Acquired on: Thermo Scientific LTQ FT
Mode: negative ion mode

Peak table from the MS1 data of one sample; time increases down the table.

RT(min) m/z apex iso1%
24.12 625.179 1.6e4 36
24.12 661.156 1.5e4 -
24.12 693.167 8.4e3 -
24.12 974.292 5.3e3 -
24.15 449.110 1.3e4 18
24.15 817.207 1.3e4 -
24.15 885.196 9.3e3 34
24.15 337.093 4.8e3 -
24.22 839.229 2.9e4 38
24.22 655.240 1.9e4 30
24.22 663.156 1.1e4 33
24.22 419.110 5.4e3 -
24.22 752.330 4.7e3 -
24.26 641.175 2.2e4 30
24.30 613.180 1.0e4 -
24.30 607.190 5.9e3 28
24.34 408.077 3.2e4 18
24.34 509.226 2.8e4 22
24.34 348.103 2.7e4 -
24.34 287.057 1.1e4 13
24.34 841.209 9.5e3 43
24.34 577.214 5.1e3 -
24.38 307.140 7.8e3 13
24.38 333.026 4.8e3 -
24.42 801.214 2.7e4 35
24.42 755.208 1.3e4 20
24.42 923.259 8.3e3 47
24.42 391.162 5.3e3 22
24.50 365.182 4.0e4 18
24.50 845.241 8.2e3 45
24.50 523.278 5.9e3 33
24.50 721.260 5.3e3 33
24.53 628.265 7.6e3 45
24.57 725.158 3.9e4 29
24.57 449.110 2.9e4 25
24.57 760.827 5.7e3 55
24.57 747.140 5.2e3 -
24.57 609.279 4.8e3 33
24.60 831.135 1.8e4 34
24.60 679.152 1.7e4 27
